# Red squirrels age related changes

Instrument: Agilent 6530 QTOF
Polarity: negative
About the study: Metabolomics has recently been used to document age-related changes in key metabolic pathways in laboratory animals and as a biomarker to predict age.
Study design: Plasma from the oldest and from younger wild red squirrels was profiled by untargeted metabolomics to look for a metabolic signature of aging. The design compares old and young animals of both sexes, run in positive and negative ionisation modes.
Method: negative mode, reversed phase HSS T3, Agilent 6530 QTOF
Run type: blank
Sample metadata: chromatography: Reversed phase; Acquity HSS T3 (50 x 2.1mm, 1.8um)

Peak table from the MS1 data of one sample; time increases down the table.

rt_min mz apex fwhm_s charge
0.86 985.168 1.9e3 7 -
0.86 304.894 1.4e3 4 -
0.87 156.972 6.7e3 4 -
0.87 165.968 5.3e3 4 -
0.87 129.998 4.7e3 3 -
0.87 350.981 4.1e3 4 -
0.87 308.055 4.0e3 4 -
0.87 225.969 3.3e3 4 -
0.87 324.999 2.9e3 3 -
0.87 444.960 2.7e3 4 -
0.87 480.023 2.1e3 3 -
0.87 466.038 2.1e3 3 -
0.87 494.986 1.9e3 3 -
0.87 430.042 1.8e3 3 -
0.87 680.025 1.5e3 3 -
0.87 495.998 1.3e3 4 -
0.87 330.997 1.3e3 3 -
0.88 185.951 7.3e3 3 -
0.88 296.020 4.5e3 3 1
0.88 318.003 4.3e3 3 1
0.88 747.072 2.2e3 4 -
0.88 352.016 2.1e3 3 -
0.88 112.899 2.0e3 4 -
0.88 458.039 1.3e3 3 -
0.89 167.981 6.9e3 4 -
0.89 503.039 4.4e3 4 -
0.89 341.968 3.9e3 2 -
0.89 482.060 3.1e3 4 -
0.89 345.999 3.0e3 3 -
0.89 187.950 2.7e3 3 -
0.89 175.983 2.2e3 2 -
0.89 817.132 1.8e3 3 -
0.89 426.974 1.7e3 4 -
0.91 148.980 4.5e3 2 -
0.91 351.022 4.0e3 2 -
0.91 180.064 3.8e3 2 -
0.91 358.044 3.7e3 2 -
0.91 412.036 1.7e3 2 -
0.92 101.025 5.8e3 2 -
0.92 795.164 4.3e3 2 1
0.92 466.989 1.7e3 2 -
0.93 135.031 4.6e3 2 -
0.93 226.977 2.4e3 2 -
0.93 177.035 2.1e3 2 -
0.93 519.047 1.9e3 2 -
0.93 307.033 1.9e3 2 -
0.93 456.009 1.7e3 2 -
0.93 148.043 1.6e3 2 -
0.93 112.938 1.6e3 2 -
0.95 118.997 8.6e3 3 -
0.95 269.045 4.6e3 6 -
0.95 514.049 3.8e3 2 -
0.95 148.940 3.7e3 4 -
0.95 218.024 2.6e3 3 -
0.95 296.020 2.3e3 5 1
0.95 132.974 2.1e3 3 -
0.95 817.134 1.7e3 4 -
0.95 579.031 1.6e3 8 -
0.95 556.990 1.3e3 3 -
0.96 503.041 7.2e3 4 -
0.96 160.020 4.6e3 4 -
0.96 497.030 3.9e3 7 1
0.96 364.998 2.8e3 3 -
0.96 796.153 1.3e3 4 1
0.97 114.966 7.5e3 3 -
0.97 216.971 6.2e3 4 -
0.97 318.004 4.1e3 4 1
0.97 150.985 3.9e3 8 -
0.97 333.051 3.2e3 7 -
0.97 188.007 3.0e3 3 -
0.97 306.992 2.4e3 5 -
0.97 187.959 2.0e3 4 -
0.97 257.031 1.5e3 6 -
0.98 186.004 6.4e3 4 -
0.98 162.915 1.5e3 4 -
0.99 515.035 6.1e3 4 1
0.99 391.008 3.7e3 8 1
0.99 294.966 3.1e3 7 -
0.99 444.961 3.0e3 5 -
0.99 601.016 2.2e3 8 -
0.99 687.053 2.0e3 6 1
0.99 112.899 1.9e3 8 -
0.99 268.986 1.8e3 3 -
0.99 234.966 1.6e3 8 -
1.00 469.008 2.6e3 5 1
1.00 693.063 2.4e3 6 1
1.00 384.990 2.0e3 5 1
1.00 148.002 1.4e3 7 -
1.00 302.902 1.4e3 8 -
1.00 671.080 8.4e3 6 1
1.00 325.000 6.8e3 4 -
1.00 69.002 3.0e3 5 -
1.00 665.069 2.6e3 7 1
1.00 197.025 2.1e3 8 -
1.00 537.012 1.9e3 4 -
1.00 341.963 1.8e3 3 -
1.01 372.965 8.1e3 5 1
1.01 133.010 4.1e3 6 -
1.01 123.976 3.5e3 6 -
1.01 414.952 3.3e3 8 -
